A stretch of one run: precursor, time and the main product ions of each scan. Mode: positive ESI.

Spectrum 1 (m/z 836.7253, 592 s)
[88.113] 1, [184.073] 1, [263.232] 1, [519.439] 18, [521.453] 38, [523.469] 2, [545.454] 7, [547.469] 27, [549.485] 3, [551.504] 2,
[573.485] 18, [575.497] 9, [577.513] 3, [601.516] 16, [721.616] 1, [740.673] 1, [750.555] 1, [750.665] 3, [771.646] 5, [801.686] 4,
[816.100] 1, [818.717] 100

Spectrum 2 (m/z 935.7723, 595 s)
[59.063] 12, [599.491] 1, [600.502] 1, [601.502] 1, [624.501] 2, [625.505] 2, [859.744] 2, [899.705] 69, [905.743] 2, [909.757] 23,
[922.777] 100, [935.776] 85

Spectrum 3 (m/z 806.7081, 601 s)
[135.122] 1, [184.073] 3, [263.236] 1, [313.303] 1, [507.441] 6, [509.454] 21, [519.445] 2, [521.454] 4, [533.455] 10, [533.479] 1,
[535.470] 5, [535.502] 1, [537.483] 1, [547.469] 18, [549.487] 4, [550.540] 1, [561.486] 20, [563.505] 5, [575.498] 8, [577.508] 1,
[589.518] 4, [806.717] 100

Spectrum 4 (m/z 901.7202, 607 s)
[263.236] 1, [337.272] 1, [339.286] 1, [573.484] 1, [575.498] 2, [597.484] 9, [599.499] 23, [601.514] 12, [621.482] 1, [623.498] 1,
[625.511] 1, [861.725] 1, [879.737] 4, [896.764] 2, [898.830] 1, [901.718] 100

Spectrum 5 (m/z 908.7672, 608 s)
[561.484] 2, [587.499] 7, [589.517] 4, [599.503] 2, [601.516] 1, [611.499] 3, [621.484] 2, [623.499] 3, [649.513] 1, [826.693] 2,
[890.821] 2, [891.735] 4, [901.719] 100, [904.730] 29, [904.821] 10, [908.762] 72

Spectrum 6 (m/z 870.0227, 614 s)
[131.081] 48, [137.147] 98, [573.480] 100

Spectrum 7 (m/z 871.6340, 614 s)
[261.221] 8, [524.467] 8, [549.487] 27, [550.488] 25, [571.471] 8, [572.469] 12, [573.485] 40, [574.490] 27, [575.501] 100, [576.505] 38,
[577.519] 10, [578.520] 7, [597.486] 25, [598.489] 28, [599.502] 44, [600.506] 19, [601.516] 12, [602.518] 9, [603.531] 11, [836.716] 8,
[854.729] 39, [855.735] 25

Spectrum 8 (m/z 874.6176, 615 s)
[263.236] 4, [264.240] 3, [313.273] 2, [573.485] 7, [574.489] 23, [575.497] 64, [576.502] 100, [577.505] 87, [578.518] 10, [579.521] 9,
[599.500] 25, [600.503] 76, [601.506] 80, [602.520] 17, [603.522] 18, [839.733] 7, [856.741] 5, [857.744] 83, [870.745] 2, [871.754] 10,
[871.972] 5, [872.768] 4

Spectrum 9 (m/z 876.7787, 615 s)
[263.237] 2, [264.241] 2, [573.482] 2, [574.486] 8, [575.498] 24, [576.503] 58, [577.508] 66, [578.511] 16, [579.517] 10, [580.528] 1,
[599.500] 8, [600.504] 30, [601.508] 41, [602.514] 14, [603.518] 13, [604.525] 1, [605.529] 2, [839.733] 2, [857.745] 11, [859.749] 8,
[874.770] 13, [876.779] 100

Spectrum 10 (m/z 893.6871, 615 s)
[574.487] 3, [575.497] 9, [576.504] 24, [577.507] 35, [578.512] 27, [579.513] 15, [580.525] 1, [599.502] 2, [600.501] 11, [601.507] 20,
[602.509] 15, [603.515] 13, [604.526] 3, [605.536] 1, [841.731] 1, [857.746] 5, [859.754] 11, [874.768] 5, [875.779] 3, [876.779] 100,
[877.721] 7, [893.697] 46

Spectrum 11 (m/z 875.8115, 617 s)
[574.489] 12, [575.496] 38, [576.503] 79, [577.508] 100, [578.513] 85, [579.522] 16, [580.526] 11, [599.500] 5, [600.504] 30, [601.508] 66,
[602.513] 70, [603.524] 14, [604.525] 15, [840.736] 7, [858.749] 65, [872.971] 5

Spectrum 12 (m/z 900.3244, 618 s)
[263.236] 2, [265.251] 1, [339.287] 2, [575.500] 2, [576.504] 4, [577.509] 2, [599.501] 25, [600.505] 70, [601.512] 74, [602.519] 100,
[603.524] 51, [604.535] 11, [605.538] 6, [625.515] 1, [626.518] 4, [627.523] 3, [864.747] 2, [865.750] 3, [877.720] 22, [882.758] 21,
[883.762] 35, [897.892] 2

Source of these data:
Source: Homo sapiens
Material: plasma
Data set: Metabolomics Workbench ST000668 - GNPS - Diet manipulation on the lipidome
